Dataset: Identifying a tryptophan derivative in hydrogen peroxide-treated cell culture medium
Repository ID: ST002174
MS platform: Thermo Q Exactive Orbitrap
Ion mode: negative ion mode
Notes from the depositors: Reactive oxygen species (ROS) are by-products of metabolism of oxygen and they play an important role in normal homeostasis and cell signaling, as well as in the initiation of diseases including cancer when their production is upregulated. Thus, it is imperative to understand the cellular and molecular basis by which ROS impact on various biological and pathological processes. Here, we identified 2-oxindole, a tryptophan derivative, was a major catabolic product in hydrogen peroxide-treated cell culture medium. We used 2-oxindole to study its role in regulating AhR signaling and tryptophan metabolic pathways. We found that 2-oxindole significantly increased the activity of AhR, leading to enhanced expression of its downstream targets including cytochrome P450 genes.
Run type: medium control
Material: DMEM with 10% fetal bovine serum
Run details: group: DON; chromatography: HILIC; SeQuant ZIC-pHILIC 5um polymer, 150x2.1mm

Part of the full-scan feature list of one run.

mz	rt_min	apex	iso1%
227.2013	10.90	3.1e4	-
75.0193	10.90	2.7e4	-
102.0185	10.92	2.3e5	-
376.1017	10.92	1.8e5	-
173.0811	10.92	1.5e5	-
73.0283	10.92	1.4e5	-
164.9795	10.92	9.1e4	-
174.9852	10.92	8.4e4	-
211.9731	10.92	7.5e4	-
257.0779	10.92	7.3e4	-
160.0606	10.92	4.9e4	-
154.8681	10.92	4.7e4	-
227.2956	10.92	4.6e4	-
138.0186	10.92	4.6e4	-
144.9908	10.92	4.5e4	-
155.0582	10.92	4.1e4	-
178.8223	10.92	3.8e4	-
126.0299	10.92	2.7e4	-
93.0613	10.92	2.5e4	-
272.0543	10.95	1.8e5	-
190.0383	10.95	1.0e5	-
98.0236	10.95	1.0e5	-
212.0208	10.95	8.4e4	-
171.0654	10.95	7.9e4	-
395.0965	10.95	7.3e4	-
274.0515	10.95	7.1e4	-
92.9588	10.95	5.8e4	-
171.1018	10.95	5.3e4	-
205.0714	10.95	4.6e4	-
203.0553	10.95	4.4e4	-
110.9334	10.95	4.2e4	-
189.0762	10.95	4.2e4	-
93.0447	10.95	4.1e4	-
91.0384	10.95	3.9e4	-
192.0870	10.95	3.8e4	-
189.0300	10.95	2.9e4	-
138.0299	10.95	2.7e4	-
179.0342	10.95	2.6e4	-
349.0726	10.95	2.3e4	-
172.7880	10.95	2.2e4	-
89.0363	10.97	1.8e5	-
231.0620	10.97	1.4e5	-
175.0603	10.97	1.4e5	-
136.8622	10.97	1.3e5	-
143.0704	10.97	1.2e5	-
108.9364	10.97	1.1e5	-
160.8412	10.97	1.1e5	-
167.8359	10.97	1.0e5	-
74.9608	10.97	9.6e4	-
162.8382	10.97	9.3e4	-
173.0447	10.97	8.3e4	-
169.8328	10.97	6.3e4	-
403.0823	10.97	6.0e4	-
232.0588	10.97	5.7e4	-
272.9913	10.97	5.1e4	-
281.2487	10.97	3.9e4	-
89.0384	10.97	3.3e4	-
91.0287	10.97	2.9e4	-
78.7556	10.97	2.6e4	-
214.0173	10.97	2.4e4	-
162.0187	10.97	2.4e4	-
197.8072	11.00	2.3e5	-
195.8102	11.00	2.0e5	-
134.8650	11.00	1.5e5	-
188.0557	11.00	1.4e5	-
255.2328	11.00	1.4e5	-
143.1068	11.00	1.3e5	-
101.0597	11.00	1.1e5	-
136.8907	11.00	9.4e4	-
127.0390	11.00	9.2e4	-
347.0753	11.00	8.8e4	-
199.8044	11.00	8.6e4	-
239.0809	11.00	8.4e4	-
84.9501	11.00	7.7e4	-
164.0708	11.00	7.1e4	-
122.0236	11.00	6.0e4	-
117.0546	11.00	6.0e4	-
116.9588	11.00	5.6e4	-
237.0741	11.00	5.4e4	-
137.0346	11.00	5.3e4	-
72.9920	11.00	4.1e4	-
154.0955	11.00	4.0e4	-
100.0393	11.00	3.9e4	-
164.8352	11.00	3.4e4	-
174.0981	11.00	2.8e4	-
80.9641	11.03	2.4e5	-
84.0080	11.03	2.3e5	-
82.9530	11.03	1.9e5	-
270.0952	11.03	1.4e5	-
295.0072	11.03	9.5e4	-
157.0861	11.03	6.7e4	-
155.0704	11.03	6.3e4	-
125.0233	11.03	6.2e4	-
116.9714	11.03	6.0e4	-
215.2052	11.03	5.3e4	-
221.0313	11.03	4.6e4	-
100.0555	11.03	3.2e4	-
136.0394	11.03	3.0e4	-
263.0176	11.03	2.8e4	-
135.0441	11.03	2.7e4	-
141.0034	11.05	1.9e5	-
141.0159	11.05	1.4e5	-
241.0115	11.05	1.3e5	-
149.0445	11.05	1.2e5	-
162.0691	11.05	1.2e5	-
156.9810	11.05	8.8e4	-
95.0128	11.05	8.3e4	-
189.0528	11.05	7.4e4	-
267.0851	11.05	6.0e4	-
201.0373	11.05	4.8e4	-
381.1020	11.05	4.3e4	-
176.0437	11.05	4.3e4	-
185.1540	11.05	2.8e4	-
163.0347	11.05	2.5e4	-
115.0754	11.09	1.3e5	-
153.0160	11.09	8.1e4	-
283.2643	11.09	5.1e4	-
110.0712	11.09	2.9e4	-
97.0284	11.09	2.8e4	-
85.0284	11.11	1.8e5	-
334.1259	11.11	1.4e5	15
343.1370	11.11	1.1e5	-
281.9228	11.11	1.0e5	-
206.0141	11.11	7.6e4	-
547.1698	11.11	6.5e4	-
129.0910	11.11	5.8e4	-
162.0755	11.11	5.3e4	-
240.0618	11.11	4.8e4	-
283.9203	11.11	4.7e4	-
348.1045	11.11	4.4e4	-
416.1413	11.11	3.9e4	-
89.0383	11.11	3.8e4	-
99.0440	11.11	3.3e4	-
154.0964	11.11	3.1e4	-
120.0687	11.11	3.1e4	-
163.1101	11.11	2.5e4	-
75.0194	11.11	2.3e4	-
204.0169	11.13	2.1e5	-
95.9791	11.13	1.9e5	-
330.1422	11.13	9.6e4	-
279.9257	11.13	8.9e4	-
383.1008	11.13	8.4e4	-
228.0616	11.13	8.1e4	-
191.0554	11.13	7.1e4	-
288.0759	11.13	6.7e4	-
186.0513	11.13	6.2e4	-
91.0389	11.13	6.2e4	-
141.9794	11.13	5.9e4	-
93.0178	11.13	5.6e4	-
94.9961	11.13	5.2e4	-
323.1106	11.13	5.1e4	-
244.0268	11.13	4.0e4	-
114.0549	11.13	3.5e4	-
445.0830	11.13	3.4e4	-
373.0658	11.13	3.3e4	-
140.9806	11.13	3.1e4	-
332.1220	11.13	3.1e4	-
337.0893	11.13	3.0e4	-
404.1003	11.13	2.9e4	-
326.2288	11.13	2.6e4	-
555.1562	11.13	2.6e4	-
132.0556	11.15	9.7e4	-
133.0509	11.15	9.7e4	-
325.1255	11.15	9.2e4	-
261.0727	11.15	7.8e4	-
91.0290	11.15	6.8e4	-
184.0319	11.15	5.7e4	-
108.0114	11.15	5.4e4	-
334.1084	11.15	4.3e4	-
130.0398	11.15	3.7e4	-
319.1268	11.15	3.7e4	-
393.0126	11.15	3.5e4	-
152.0456	11.15	3.2e4	-
262.0698	11.15	3.0e4	-
96.9762	11.18	1.2e5	-
171.1382	11.18	8.0e4	-
149.0741	11.18	6.0e4	-
132.0670	11.18	5.7e4	-
161.0558	11.18	4.2e4	-
391.0160	11.18	3.6e4	-
139.0391	11.18	2.4e4	-
102.0680	11.21	2.1e5	-
182.0348	11.21	1.8e5	-
186.0381	11.21	1.5e5	17
225.9989	11.21	1.1e5	-
230.0409	11.21	1.1e5	-
462.1615	11.21	9.5e4	-
130.0346	11.21	8.3e4	-
484.1561	11.21	7.0e4	-
126.0316	11.21	7.0e4	-
127.0503	11.21	6.6e4	-
301.1285	11.21	5.7e4	-
478.1392	11.21	5.4e4	-
331.0812	11.21	5.4e4	-
184.0140	11.21	5.1e4	-
310.1398	11.21	4.4e4	-
85.0414	11.21	4.0e4	-
231.0362	11.21	4.0e4	-
297.1449	11.21	3.7e4	-
314.1104	11.21	3.6e4	-
